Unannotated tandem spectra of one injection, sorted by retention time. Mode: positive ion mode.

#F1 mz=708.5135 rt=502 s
(439.1986 142)
(440.2009 43)
(495.2626 870)
(496.2666 285)
(497.2689 55)
(551.3269 1000)
(552.3307 397)
(553.3342 71)
(607.3907 893)
(608.3940 391)
(609.3967 89)
(663.4550 629)
(664.4579 344)
(665.4623 82)

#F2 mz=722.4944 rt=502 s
(439.1978 39)
(495.2627 214)
(496.2664 65)
(551.3275 238)
(552.3306 91)
(607.3908 203)
(608.3949 96)
(663.4548 124)
(664.4576 65)
(685.4373 1000)
(686.4407 316)

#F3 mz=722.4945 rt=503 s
(439.1985 47)
(495.2633 235)
(496.2672 79)
(551.3268 257)
(552.3306 100)
(607.3909 221)
(608.3938 94)
(663.4543 131)
(664.4572 69)
(685.4370 1000)
(686.4406 317)

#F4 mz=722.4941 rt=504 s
(439.1982 59)
(495.2630 307)
(496.2666 97)
(551.3271 302)
(552.3300 112)
(607.3912 233)
(608.3947 107)
(663.4543 147)
(664.4583 80)
(685.4372 1000)
(686.4407 308)

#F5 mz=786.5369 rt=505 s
(122.0708 46)
(123.0665 37)
(124.0615 1000)
(125.0622 106)
(439.1973 34)
(495.2639 248)
(496.2666 70)
(551.3276 346)
(552.3321 127)
(607.3913 332)
(608.3952 140)
(663.4556 277)
(664.4586 125)

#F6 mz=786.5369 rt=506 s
(122.0705 33)
(123.0665 43)
(124.0613 1000)
(125.0617 99)
(439.1989 44)
(495.2633 247)
(496.2665 71)
(551.3262 312)
(552.3306 110)
(607.3915 270)
(608.3945 133)
(663.4547 198)
(664.4584 93)

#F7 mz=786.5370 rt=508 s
(122.0702 44)
(123.0674 33)
(124.0615 1000)
(125.0622 109)
(439.1998 45)
(495.2634 254)
(496.2668 84)
(551.3270 290)
(552.3318 89)
(607.3920 262)
(608.3947 128)
(663.4545 213)
(664.4606 84)

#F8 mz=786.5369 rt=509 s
(122.0710 32)
(123.0660 33)
(124.0615 1000)
(125.0603 95)
(439.1994 37)
(495.2628 245)
(496.2673 65)
(551.3276 299)
(552.3307 102)
(607.3905 260)
(608.3945 114)
(663.4548 201)
(664.4573 91)

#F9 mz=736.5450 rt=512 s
(73.0427 178)
(74.0635 717)
(251.1100 226)
(336.2134 175)
(479.3344 244)
(551.3326 189)
(608.4327 184)
(663.4556 257)
(732.5782 153)
(733.4574 198)
(733.5890 1000)
(734.4072 187)
(734.5761 474)
(734.6085 553)

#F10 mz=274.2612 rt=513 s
(102.0647 61)
(106.0589 128)
(217.0976 53)
(228.2119 61)
(230.1236 100)
(254.2358 74)
(256.2472 183)
(272.2426 54)
(274.2599 1000)

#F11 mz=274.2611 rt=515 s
(88.0442 54)
(106.0602 118)
(148.0629 50)
(254.2319 118)
(256.2475 205)
(257.2514 61)
(274.2608 1000)

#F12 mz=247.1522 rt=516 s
(107.0328 71)
(124.0618 1000)
(125.0655 100)
(148.0646 276)
(165.0908 47)
(189.0948 40)

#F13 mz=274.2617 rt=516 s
(70.0317 53)
(71.0509 46)
(88.0453 89)
(106.0595 154)
(107.0603 42)
(212.2192 65)
(256.2506 155)
(257.2514 44)
(274.2608 1000)

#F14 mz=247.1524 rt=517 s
(83.0294 61)
(107.0320 80)
(124.0611 1000)
(125.0630 77)
(148.0640 347)
(165.0928 162)
(193.0662 31)

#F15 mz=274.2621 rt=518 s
(70.0322 46)
(88.0462 110)
(102.0617 74)
(106.0568 106)
(230.2344 60)
(254.2343 118)
(255.2376 67)
(256.2505 99)
(274.2617 1000)

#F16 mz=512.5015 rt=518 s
(102.0625 57)
(137.0333 73)
(179.0883 75)
(208.1882 114)
(223.0768 68)
(228.2168 74)
(236.1237 50)
(251.1135 52)
(256.2490 982)
(257.2506 209)
(274.2612 94)
(283.2518 902)
(284.2555 115)
(353.1732 54)
(450.4623 135)
(455.3635 49)
(509.2661 49)
(509.3336 66)
(509.4379 57)
(510.3156 54)
(510.5058 152)
(512.5012 1000)

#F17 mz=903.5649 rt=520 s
(460.2160 136)
(505.2210 60)
(506.2531 40)
(519.2383 124)
(520.2460 273)
(521.2491 156)
(548.2831 81)
(575.2693 196)
(589.2456 48)
(591.2678 108)
(593.2727 63)
(606.2828 410)
(607.2860 134)
(608.2880 45)
(635.2827 62)
(661.3079 123)
(704.3514 41)
(825.5310 66)
(826.5432 68)
(853.5303 53)
(885.5546 390)
(886.5610 437)
(887.5709 140)
(888.5769 40)
(901.5488 170)
(901.6058 49)
(903.5688 1000)

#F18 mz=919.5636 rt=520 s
(477.2559 68)
(503.2385 87)
(506.2645 76)
(507.2860 68)
(518.2230 70)
(519.2740 78)
(521.2437 66)
(531.2443 76)
(532.2334 61)
(536.2402 94)
(559.2369 80)
(563.2596 112)
(578.2869 221)
(591.2602 611)
(592.2678 216)
(593.2642 152)
(604.2689 99)
(622.2843 179)
(623.2754 57)
(651.2783 70)
(659.2740 103)
(677.2966 242)
(883.5366 58)
(901.5528 304)
(902.5641 133)
(904.5771 59)
(917.5777 169)
(919.5610 1000)

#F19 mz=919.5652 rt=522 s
(477.2610 85)
(491.2462 83)
(492.2473 67)
(503.2433 77)
(506.2585 87)
(518.2348 99)
(531.2324 135)
(535.2562 66)
(536.2338 79)
(563.2595 215)
(564.2664 94)
(578.2881 103)
(579.2814 114)
(591.2614 650)
(592.2637 247)
(593.2625 132)
(622.2820 169)
(651.2798 68)
(659.2916 81)
(677.3016 283)
(678.3011 141)
(816.6181 64)
(832.5393 82)
(901.5494 164)
(902.5583 91)
(903.5732 124)
(917.5795 131)
(919.5653 1000)

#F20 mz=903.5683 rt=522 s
(460.2239 109)
(461.2228 44)
(473.2371 37)
(492.2473 169)
(493.2553 37)
(505.2199 86)
(515.2379 43)
(519.2374 135)
(520.2421 418)
(521.2463 125)
(531.2410 44)
(548.2705 51)
(575.2642 97)
(591.2583 82)
(592.2605 41)
(593.2689 80)
(606.2842 348)
(607.2832 91)
(608.2878 33)
(635.2870 67)
(661.2969 43)
(825.5358 50)
(826.5341 59)
(885.5523 388)
(886.5594 345)
(887.5614 101)
(901.5470 55)
(903.5696 1000)

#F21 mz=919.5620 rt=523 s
(477.2576 64)
(503.2470 78)
(506.2608 78)
(507.2673 56)
(531.2354 97)
(532.2385 54)
(535.2313 75)
(559.2289 82)
(560.2305 81)
(563.2639 140)
(564.2682 62)
(575.2585 56)
(578.2870 188)
(591.2610 611)
(592.2625 183)
(593.2643 141)
(604.2590 64)
(609.2650 69)
(622.2791 134)
(623.2841 64)
(659.2972 98)
(660.2897 56)
(677.3005 167)
(678.3007 115)
(901.5484 121)
(902.5730 155)
(917.5595 99)
(919.5629 1000)

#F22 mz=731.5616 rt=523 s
(317.1989 66)
(318.2068 58)
(319.2113 280)
(320.2186 45)
(321.2273 148)
(322.2383 73)
(333.1994 48)
(335.2076 57)
(377.3168 65)
(431.2852 136)
(432.2949 99)
(433.3051 1000)
(434.3075 367)
(435.3114 57)
(686.4465 37)
(687.4420 115)
(697.5497 43)
(711.5457 38)
(713.5499 40)
(714.5544 46)
(728.5345 280)
(728.5979 96)
(729.5475 848)
(731.5634 893)

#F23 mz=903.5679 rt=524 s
(460.2197 85)
(492.2513 90)
(493.2527 45)
(515.2401 44)
(519.2340 115)
(520.2450 395)
(521.2458 107)
(547.2625 50)
(548.2729 68)
(549.2755 34)
(575.2634 97)
(576.2652 72)
(591.2629 63)
(592.2622 32)
(593.2775 47)
(606.2834 360)
(607.2877 60)
(635.2867 39)
(661.3043 132)
(662.3049 38)
(825.5335 81)
(826.5370 41)
(885.5566 325)
(886.5647 312)
(887.5657 128)
(888.5717 53)
(901.5456 45)
(903.5711 1000)

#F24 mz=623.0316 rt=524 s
(269.9211 37)
(289.9322 75)
(290.9099 38)
(331.9412 96)
(333.9395 56)
(349.9560 39)
(351.9578 77)
(353.9463 57)
(371.9571 41)
(373.9548 38)
(393.9669 183)
(395.9589 55)
(413.9711 170)
(415.9687 161)
(455.9823 126)
(475.9922 223)
(477.9857 286)
(478.9796 58)
(540.0034 930)
(541.0116 126)
(558.0150 292)
(620.4261 46)
(620.4971 49)
(621.4965 39)
(623.0321 1000)

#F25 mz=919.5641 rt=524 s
(476.2566 62)
(491.2286 52)
(503.2461 216)
(504.2571 83)
(505.2722 53)
(531.2525 100)
(559.2332 70)
(560.2376 63)
(563.2584 89)
(578.2804 82)
(579.2982 80)
(591.2590 1000)
(592.2636 372)
(593.2700 106)
(609.2695 78)
(622.2784 82)
(659.2848 149)
(660.2915 75)
(677.2970 422)
(678.2997 198)
(679.2947 69)
(813.6256 63)
(901.5544 145)
(902.5489 136)
(903.5521 71)
(916.2087 73)
(917.5428 119)
(919.5637 954)

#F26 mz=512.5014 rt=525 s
(209.0594 100)
(228.2161 77)
(256.2490 1000)
(257.2509 96)
(274.2617 79)
(283.2502 732)
(284.2533 221)
(450.4625 131)
(451.4641 66)
(509.2627 60)
(510.4258 54)
(510.5071 75)
(512.5006 629)

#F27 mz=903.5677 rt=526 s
(459.2162 36)
(460.2203 52)
(461.2265 32)
(492.2471 88)
(505.2187 31)
(515.2454 88)
(519.2377 91)
(520.2428 344)
(521.2471 113)
(548.2758 61)
(575.2641 193)
(576.2693 89)
(591.2623 52)
(593.2789 58)
(606.2843 281)
(607.2849 133)
(661.3024 214)
(662.3042 128)
(663.3181 32)
(825.5320 32)
(826.5396 50)
(853.5291 35)
(885.5579 362)
(886.5611 287)
(887.5701 89)
(888.5681 38)
(901.5632 43)
(903.5689 1000)

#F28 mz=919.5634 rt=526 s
(476.2607 50)
(477.2667 72)
(491.2473 65)
(503.2411 163)
(504.2464 73)
(531.2332 144)
(533.2571 47)
(536.2445 55)
(559.2361 94)
(560.2355 44)
(578.2928 58)
(591.2582 984)
(592.2623 552)
(593.2676 187)
(622.2773 52)
(659.2734 85)
(677.2995 501)
(678.2964 234)
(679.3060 72)
(815.6311 53)
(832.5619 76)
(833.5611 79)
(901.5542 93)
(902.5459 138)
(903.5441 47)
(916.2051 45)
(917.5471 102)
(919.5633 1000)

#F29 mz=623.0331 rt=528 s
(269.9247 64)
(289.9287 70)
(331.9444 106)
(351.9540 57)
(393.9654 168)
(395.9586 54)
(413.9688 172)
(415.9655 144)
(455.9820 210)
(457.9758 53)
(475.9866 202)
(477.9824 314)
(478.9856 44)
(496.0014 49)
(540.0022 960)
(541.0119 127)
(558.0121 249)
(559.0164 40)
(619.5123 48)
(620.4688 53)
(620.5087 60)
(621.4846 50)
(621.5250 51)
(623.0318 1000)

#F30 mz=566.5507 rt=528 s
(196.1865 134)
(208.1886 1000)
(209.1931 291)
(210.1965 32)
(224.2203 33)
(226.2016 256)
(236.2223 97)
(252.2551 36)
(254.2287 35)
(264.2537 114)
(283.2542 41)
(284.2469 33)
(284.2815 84)
(311.2855 104)
(312.3196 120)
(375.2124 35)
(548.5407 64)
(564.3713 32)
(564.5132 192)
(564.6055 124)

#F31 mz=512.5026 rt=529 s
(88.0443 71)
(121.0753 83)
(123.0159 95)
(163.1275 62)
(180.1574 77)
(228.2137 72)
(251.0756 64)
(254.2337 53)
(256.2502 930)
(257.2528 266)
(274.2577 133)
(283.2510 1000)
(284.2550 246)
(311.2805 68)
(351.1752 51)
(450.4595 196)
(451.4730 61)
(509.3063 56)
(510.2734 55)
(510.3818 53)
(510.4875 153)
(512.4983 958)

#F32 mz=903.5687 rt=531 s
(460.2213 77)
(492.2502 105)
(505.2246 56)
(515.2430 119)
(516.2451 57)
(519.2373 111)
(520.2437 367)
(521.2482 145)
(547.2701 45)
(548.2750 113)
(575.2651 285)
(576.2704 137)
(591.2551 64)
(592.2659 52)
(593.2739 79)
(594.2789 55)
(606.2843 393)
(607.2859 179)
(635.2882 61)
(661.3024 369)
(662.3043 199)
(663.3096 43)
(825.5383 50)
(885.5562 214)
(886.5637 230)
(887.5680 118)
(901.5501 85)
(903.5669 1000)

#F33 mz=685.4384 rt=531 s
(96.0583 28)
(109.0742 27)
(264.2567 44)
(265.2449 23)
(282.2655 97)
(283.2744 57)
(300.2781 81)
(319.2104 26)
(355.0574 26)
(359.0177 36)
(429.0837 28)
(666.6424 76)
(668.6425 34)
(682.5283 23)
(682.5712 24)
(683.4296 46)
(683.5191 58)
(683.6055 94)
(685.4371 1000)

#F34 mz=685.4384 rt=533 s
(109.0726 34)
(163.1257 29)
(254.2760 28)
(264.2532 45)
(265.2443 29)
(282.2646 113)
(295.1135 29)
(300.2798 44)
(359.0263 51)
(361.0245 34)
(666.6351 77)
(667.6423 54)
(682.5643 39)
(682.6064 67)
(683.4101 31)
(683.4576 41)
(683.5049 35)
(683.5670 48)
(683.6223 105)
(685.4387 1000)

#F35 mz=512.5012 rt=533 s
(123.0170 61)
(228.2142 62)
(256.2495 1000)
(257.2540 254)
(274.2627 59)
(283.2509 895)
(284.2541 203)
(307.1697 51)
(311.2846 114)
(335.1746 48)
(450.4616 265)
(451.4570 53)
(509.2719 49)
(509.4291 46)
(509.4806 49)
(510.4292 88)
(510.4909 160)
(512.5014 654)

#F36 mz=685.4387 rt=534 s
(193.1024 30)
(239.0768 28)
(264.2550 40)
(282.2646 117)
(301.2794 35)
(319.2160 31)
(411.3584 35)
(648.6285 33)
(666.6473 68)
(667.6408 28)
(682.4622 32)
(682.5795 49)
(683.3446 36)
(683.4662 33)
(683.5420 67)
(683.5945 95)
(683.6390 87)
(685.4355 1000)

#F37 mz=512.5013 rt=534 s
(109.0740 50)
(123.0183 68)
(180.1553 67)
(228.2154 128)
(237.0971 48)
(256.2491 1000)
(257.2513 231)
(274.2651 130)
(283.2514 797)
(284.2511 213)
(311.2821 54)
(312.2890 42)
(432.4527 42)
(450.4602 205)
(451.4640 92)
(460.4465 51)
(492.4822 95)
(509.2627 66)
(509.3235 47)
(509.4220 54)
(510.2689 58)
(510.4601 83)
(510.4990 110)
(512.5007 719)

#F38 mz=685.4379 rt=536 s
(137.0749 30)
(282.2669 71)
(283.2691 27)
(300.2765 29)
(301.2894 36)
(411.3575 51)
(666.6448 80)
(682.5422 29)
(682.5891 45)
(683.3461 28)
(683.4078 27)
(683.5552 65)
(683.6187 42)
(685.4358 1000)

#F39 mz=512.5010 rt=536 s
(180.1554 77)
(193.0704 52)
(228.2197 56)
(256.2498 1000)
(257.2518 109)
(274.2679 85)
(283.2506 988)
(284.2516 172)
(311.2838 84)
(450.4610 250)
(451.4608 64)
(509.4475 63)
(510.4837 158)
(510.5740 73)
(512.5029 938)

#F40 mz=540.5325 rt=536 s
(193.0629 65)
(208.1906 151)
(226.2037 104)
(237.0987 78)
(256.2506 541)
(257.2522 124)
(264.2588 93)
(283.2534 227)
(284.2839 351)
(285.2932 94)
(295.1349 55)
(311.2835 428)
(312.2870 179)
(478.4970 282)
(479.4992 105)
(520.5191 65)
(521.4936 79)
(537.2497 95)
(537.2987 80)
(537.4644 87)
(537.6156 88)
(538.5230 146)
(540.5367 1000)

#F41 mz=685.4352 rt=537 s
(123.0924 35)
(153.0299 28)
(195.0804 56)
(264.2489 29)
(282.2673 53)
(300.2749 44)
(311.1364 29)
(319.2109 30)
(666.6370 63)
(682.5703 62)
(683.4011 32)
(683.5583 73)
(683.6259 135)
(685.4377 1000)

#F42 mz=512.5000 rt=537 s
(102.0630 64)
(109.0733 47)
(123.0153 43)
(193.0622 62)
(198.1656 84)
(208.1875 55)
(209.0611 45)
(246.1361 48)
(251.1127 44)
(256.2488 1000)
(257.2537 137)
(274.2571 80)
(283.2512 838)
(284.2533 293)
(311.2841 143)
(450.4589 153)
(451.4664 55)
(492.4745 79)
(509.2542 45)
(509.4648 43)
(509.5860 47)
(510.4862 125)
(512.5043 692)

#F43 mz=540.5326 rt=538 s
(96.0606 49)
(132.0785 60)
(180.1576 49)
(205.0649 58)
(207.0790 49)
(208.1883 118)
(237.0946 84)
(256.2508 547)
(257.2520 157)
(264.2575 59)
(267.1105 57)
(274.2653 82)
(282.2646 160)
(283.2524 256)
(284.2856 335)
(309.1582 52)
(311.2845 563)
(312.2832 105)
(478.4952 175)
(537.2462 108)
(537.3505 82)
(537.5207 49)
(537.6137 64)
(538.2975 50)
(538.4786 61)
(538.5142 127)
(538.5592 60)
(540.5358 1000)

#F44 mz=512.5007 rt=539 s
(123.0176 69)
(163.1264 75)
(180.1549 61)
(193.0650 48)
(198.1659 46)
(209.0682 69)
(237.0890 44)
(251.1088 44)
(256.2493 875)
(257.2501 254)
(274.2658 118)
(275.2643 44)
(283.2516 1000)
(284.2525 193)
(295.1407 74)
(311.2841 164)
(432.4416 47)
(450.4620 99)
(451.4680 44)
(492.4781 73)
(509.2654 52)
(509.3088 73)
(510.2501 47)
(510.4881 92)
(512.5019 669)

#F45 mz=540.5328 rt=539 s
(83.0570 57)
(88.0457 153)
(163.1262 60)
(179.0484 96)
(208.1895 216)
(226.2004 73)
(235.1151 54)
(256.2491 573)
(257.2523 104)
(265.2564 65)
(266.2744 53)
(274.2583 82)
(282.2643 133)
(283.2515 284)
(284.2812 379)
(285.2888 86)
(299.2925 70)
(311.2849 698)
(312.2878 150)
(478.4885 128)
(537.2480 122)
(537.4723 59)
(538.3021 66)
(538.5240 104)
(540.5308 1000)

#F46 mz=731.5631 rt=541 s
(223.0783 37)
(319.2141 150)
(320.2182 38)
(321.2274 64)
(322.2415 31)
(333.1964 31)
(377.3156 40)
(393.3060 35)
(433.3033 1000)
(434.3060 290)
(451.3083 31)
(687.4473 40)
(712.5383 31)
(713.5493 55)
(728.5275 45)
(728.6063 67)
(728.6346 76)
(729.4458 42)
(729.5475 489)
(729.6863 43)
(731.5620 819)

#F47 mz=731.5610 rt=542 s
(319.2153 128)
(321.2320 51)
(333.1956 58)
(335.2100 40)
(433.3032 1000)
(434.3071 281)
(435.3087 50)
(713.5480 34)
(728.5820 45)
(728.6272 51)
(729.5462 452)
(729.6354 63)
(731.5641 478)

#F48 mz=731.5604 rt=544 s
(319.2150 147)
(321.2269 46)
(433.3037 1000)
(434.3057 288)
(435.3132 34)
(687.4462 68)
(713.5421 39)
(728.6248 52)
(729.5472 316)
(729.6303 62)
(731.5590 630)

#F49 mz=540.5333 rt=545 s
(123.0930 58)
(132.0783 54)
(180.1555 56)
(208.1891 226)
(235.1127 87)
(237.0968 134)
(256.2513 800)
(257.2553 153)
(264.2576 69)
(274.2610 86)
(282.2659 117)
(283.2524 415)
(284.2827 461)
(285.2867 79)
(295.1293 53)
(311.2849 546)
(312.2868 137)
(478.4922 238)
(479.5044 82)
(480.5024 82)
(520.5071 89)
(522.4521 53)
(522.5143 56)
(537.3165 61)
(537.4896 89)
(537.6176 57)
(538.5161 230)
(540.5347 1000)

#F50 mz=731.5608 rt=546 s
(319.2161 127)
(320.2107 37)
(321.2287 31)
(333.1942 36)
(433.3027 1000)
(434.3049 288)
(435.3068 53)
(687.4465 52)
(711.5276 31)
(728.6393 30)
(729.5477 365)
(729.6300 67)
(731.5626 706)

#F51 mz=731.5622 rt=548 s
(184.0541 62)
(221.0979 39)
(319.2134 174)
(320.2165 60)
(321.2310 82)
(333.1937 45)
(335.2049 39)
(336.2176 34)
(433.3018 1000)
(434.3045 342)
(435.3115 52)
(687.4382 45)
(729.5435 382)
(729.6499 48)
(731.5621 474)

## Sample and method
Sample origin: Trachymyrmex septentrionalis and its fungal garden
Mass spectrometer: impact HD
Study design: Extracts of Trachymyrmex septentrionalis fungus gardens were collected on sampling trips in New Jersey (2017) and North Carolina (2019) and profiled by LC-MS/MS. The design is observational, comparing sampling region and garden chamber, with blanks, QC and standards included.
Latitude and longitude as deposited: 39.72 N, 74.69 W
Extract: dichloromethane:methanol 2:1
Material: fungus garden
Chamber: top
Data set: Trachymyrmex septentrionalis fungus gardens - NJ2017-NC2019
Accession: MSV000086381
